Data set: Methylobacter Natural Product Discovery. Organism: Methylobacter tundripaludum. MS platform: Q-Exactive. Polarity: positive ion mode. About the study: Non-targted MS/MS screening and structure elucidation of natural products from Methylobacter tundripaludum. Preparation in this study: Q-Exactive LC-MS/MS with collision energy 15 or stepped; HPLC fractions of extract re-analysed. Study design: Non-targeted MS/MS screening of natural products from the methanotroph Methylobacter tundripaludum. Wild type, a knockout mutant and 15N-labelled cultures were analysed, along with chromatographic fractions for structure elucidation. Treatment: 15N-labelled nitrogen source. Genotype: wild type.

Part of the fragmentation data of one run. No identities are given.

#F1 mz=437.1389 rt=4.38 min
#;ProductMz;Relative intensity
1;131.0623;71
2;133.0416;50
3;145.0417;100
4;147.0573;91
5;159.0573;36
6;189.0808;62
7;217.0760;40
8;257.0837;44
9;259.0630;43
10;273.0786;40

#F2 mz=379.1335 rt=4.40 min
#;ProductMz;Relative intensity
1;121.0416;13
2;203.0602;17
3;231.0552;6
4;243.0681;10
5;257.0836;2
6;315.1039;10
7;333.1149;11
8;337.1597;15
9;338.1569;14
10;338.1629;100

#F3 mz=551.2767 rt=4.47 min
#;ProductMz;Relative intensity
1;205.0814;16
2;217.0815;2
3;237.1076;6
4;249.1074;51
5;293.1334;30
6;325.1599;28
7;337.1599;100
8;369.1864;3

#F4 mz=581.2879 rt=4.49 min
#;ProductMz;Relative intensity
1;205.0813;9
2;237.1075;5
3;249.1074;27
4;293.1333;15
5;325.1598;19
6;337.1598;100

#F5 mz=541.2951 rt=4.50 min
#;ProductMz;Relative intensity
1;151.0730;10
2;163.0730;3
3;165.0887;13
4;177.0887;72
5;195.0992;15
6;207.0993;100
7;227.1255;3
8;253.1410;5
9;283.1513;33
10;301.1616;2

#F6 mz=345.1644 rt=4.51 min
#;ProductMz;Relative intensity
1;151.0731;20
2;153.0887;100
3;163.0730;7
4;165.0887;90
5;177.0887;40
6;181.0836;48
7;183.0993;10
8;193.0836;14
9;195.0993;81
10;207.0994;16

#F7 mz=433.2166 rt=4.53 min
#;ProductMz;Relative intensity
1;163.0729;16
2;165.0885;25
3;177.0885;29
4;179.1042;22
5;195.0989;30
6;207.0992;27
7;209.1148;23
8;223.1305;100
9;225.1098;17
10;237.1097;15

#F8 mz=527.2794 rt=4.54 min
#;ProductMz;Relative intensity
1;151.0729;10
2;153.0885;9
3;163.0729;33
4;165.0885;30
5;177.0885;62
6;195.0990;44
7;207.0991;100
8;239.1253;22
9;269.1356;20
10;283.1511;16

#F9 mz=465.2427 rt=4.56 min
#;ProductMz;Relative intensity
1;165.0885;83
2;177.0884;61
3;179.1041;33
4;195.0990;100
5;207.0991;71
6;209.1148;26
7;223.1304;34
8;237.1096;26
9;253.1407;23
10;269.1355;40

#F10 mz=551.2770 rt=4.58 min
#;ProductMz;Relative intensity
1;205.0812;12
2;249.1071;78
3;261.1071;18
4;281.1329;12
5;293.1330;61
6;325.1593;28
7;337.1595;100
8;355.1704;8
9;367.1703;10
10;369.1859;9

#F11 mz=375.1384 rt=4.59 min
#;ProductMz;Relative intensity
1;119.0623;12
2;127.0287;10
3;131.0623;100
4;133.0779;2
5;195.0990;3
6;243.0679;5
7;245.0836;48
8;301.1116;2
9;329.1199;3
10;375.1388;4

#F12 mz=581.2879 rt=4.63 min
#;ProductMz;Relative intensity
1;205.0812;7
2;217.0813;23
3;237.1074;8
4;249.1073;73
5;261.1071;9
6;293.1332;14
7;325.1596;21
8;337.1597;100
9;487.2257;8
10;519.2517;12

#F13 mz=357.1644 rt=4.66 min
#;ProductMz;Relative intensity
1;165.0886;100
2;177.0886;16
3;195.0992;36
4;207.0992;11

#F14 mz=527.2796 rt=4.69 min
#;ProductMz;Relative intensity
1;151.0729;33
2;163.0729;65
3;165.0885;94
4;177.0886;67
5;195.0991;98
6;207.0992;100
7;209.1148;16
8;223.1305;65
9;225.1098;37
10;239.1254;41

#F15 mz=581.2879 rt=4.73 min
#;ProductMz;Relative intensity
1;205.0811;14
2;237.1073;9
3;249.1071;58
4;261.1070;9
5;293.1329;29
6;323.1439;12
7;325.1594;8
8;337.1595;34
9;355.1705;23
10;367.1706;100

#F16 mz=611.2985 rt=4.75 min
#;ProductMz;Relative intensity
1;205.0811;16
2;217.0813;11
3;249.1072;65
4;261.1071;17
5;293.1331;28
6;325.1596;15
7;337.1595;100
8;355.1706;13
9;367.1706;88
10;519.2516;17

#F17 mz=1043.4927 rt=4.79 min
#;ProductMz;Relative intensity
1;73.0782;11
2;103.0652;11
3;171.1279;65
4;199.1229;56
5;243.1020;100
6;261.1127;13
7;267.1488;13
8;283.1095;75
9;299.1878;12
10;301.1200;54

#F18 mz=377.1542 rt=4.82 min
#;ProductMz;Relative intensity
1;131.0624;100
2;151.0728;8
3;153.0885;4
4;163.0731;3
5;165.0886;10
6;171.0574;5
7;171.0706;2
8;177.0887;2
9;181.0835;4

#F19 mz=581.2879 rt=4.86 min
#;ProductMz;Relative intensity
1;205.0810;15
2;217.0813;10
3;249.1071;100
4;261.1070;25
5;279.1172;16
6;281.1330;17
7;293.1330;23
8;325.1594;72
9;337.1594;91
10;519.2513;16

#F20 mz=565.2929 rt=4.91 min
#;ProductMz;Relative intensity
1;205.0811;19
2;249.1071;24
3;263.1227;15
4;293.1331;16
5;307.1485;10
6;325.1595;9
7;337.1595;100
8;339.1757;11
9;351.1756;37
10;383.2019;27

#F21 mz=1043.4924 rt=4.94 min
#;ProductMz;Relative intensity
1;103.0652;13
2;171.1278;57
3;199.1227;57
4;215.1070;11
5;243.1017;100
6;261.1126;16
7;267.1487;14
8;283.1093;69
9;299.1876;13
10;301.1197;46

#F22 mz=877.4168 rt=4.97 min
#;ProductMz;Relative intensity
1;71.0626;7
2;85.0417;11
3;103.0652;20
4;171.1278;24
5;189.0788;7
6;199.1227;21
7;215.1072;10
8;243.1018;100
9;283.1095;40
10;301.1197;26

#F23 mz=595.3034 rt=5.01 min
#;ProductMz;Relative intensity
1;249.1071;26
2;261.1071;16
3;281.1329;2
4;293.1330;10
5;337.1596;100
6;369.1862;29
7;436.0038;2
8;507.9421;2
9;523.5211;2
10;533.2681;6

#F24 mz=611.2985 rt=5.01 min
#;ProductMz;Relative intensity
1;217.0813;13
2;249.1072;25
3;261.1071;23
4;279.1176;28
5;293.1331;38
6;325.1595;47
7;337.1596;100
8;367.1706;6
9;487.2255;12
10;563.2783;15

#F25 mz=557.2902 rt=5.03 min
#;ProductMz;Relative intensity
1;163.0730;39
2;165.0887;78
3;177.0886;65
4;195.0992;83
5;207.0992;100
6;211.0941;74
7;223.1306;86
8;225.1099;45
9;237.1098;34
10;239.1254;37

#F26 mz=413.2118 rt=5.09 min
#;ProductMz;Relative intensity
1;151.0728;4
2;163.0727;9
3;165.0885;4
4;177.0883;4
5;291.1534;5
6;293.1328;4
7;321.1642;14
8;337.1591;42
9;351.1754;100
10;413.2139;11

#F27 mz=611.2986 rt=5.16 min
#;ProductMz;Relative intensity
1;217.0813;45
2;249.1072;56
3;261.1070;26
4;281.1331;12
5;293.1330;41
6;325.1596;48
7;337.1596;100
8;367.1705;9
9;487.2257;12
10;519.2517;20

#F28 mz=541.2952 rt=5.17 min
#;ProductMz;Relative intensity
1;165.0885;14
2;177.0886;88
3;195.0991;21
4;207.0992;100
5;253.1406;5
6;283.1512;30

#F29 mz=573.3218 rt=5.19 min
#;ProductMz;Relative intensity
1;151.0729;33
2;163.0729;30
3;165.0886;67
4;177.0886;100
5;195.0991;76
6;207.0993;79
7;225.1099;27
8;237.1099;36
9;239.1254;41
10;283.1511;27

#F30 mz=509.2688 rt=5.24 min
#;ProductMz;Relative intensity
1;165.0884;17
2;177.0884;43
3;195.0989;30
4;207.0990;100
5;223.1304;23
6;225.1096;18
7;237.1095;29
8;239.1251;14
9;253.1406;16
10;255.1199;12
